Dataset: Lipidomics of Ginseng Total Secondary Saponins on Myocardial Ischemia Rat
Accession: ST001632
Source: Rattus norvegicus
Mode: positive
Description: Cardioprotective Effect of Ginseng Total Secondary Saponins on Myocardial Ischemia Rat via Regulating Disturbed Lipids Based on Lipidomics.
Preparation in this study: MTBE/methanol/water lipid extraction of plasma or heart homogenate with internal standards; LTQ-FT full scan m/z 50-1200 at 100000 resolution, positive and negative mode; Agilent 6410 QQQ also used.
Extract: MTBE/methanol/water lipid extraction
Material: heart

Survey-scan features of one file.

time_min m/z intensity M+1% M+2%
11.95 780.553 8.8e5 50 12
11.95 792.553 7.3e4 - -
11.97 788.521 6.5e5 47 12
11.97 902.574 1.6e5 48 -
11.98 756.553 3.9e5 48 -
12.01 878.575 8.1e4 - -
12.01 806.604 3.1e4 - -
12.03 806.537 8.2e4 - -
12.04 807.520 2.3e4 - -
12.06 782.568 3.1e6 50 11
12.06 764.542 8.1e4 - -
12.07 768.553 2.0e5 42 -
12.07 805.554 4.8e4 - -
12.10 744.553 6.3e4 - -
12.12 828.551 1.1e5 - -
12.13 806.568 5.3e6 50 12
12.13 703.574 2.3e6 40 12
12.13 403.284 1.4e5 32 -
12.16 740.522 2.5e5 53 -
12.18 706.537 2.9e5 - -
12.18 836.543 1.6e5 - -
12.19 832.584 8.9e5 49 14
12.21 729.590 2.4e5 33 -
12.22 764.521 6.7e5 50 12
12.22 732.553 4.7e5 39 -
12.22 904.591 4.6e5 45 -
12.27 782.568 8.5e6 46 12
12.28 790.537 2.6e5 - -
12.33 758.568 5.2e6 43 10
12.33 808.584 1.1e6 48 17
12.37 784.584 3.4e6 44 11
12.37 740.522 4.9e5 55 -
12.42 766.537 3.5e5 44 -
12.43 796.584 6.0e5 54 -
12.43 716.522 4.3e5 52 -
12.43 746.569 1.2e5 - -
12.46 768.589 7.6e5 40 12
12.46 742.538 5.0e5 46 -
12.48 834.599 6.1e6 54 14
12.48 417.300 1.8e5 59 -
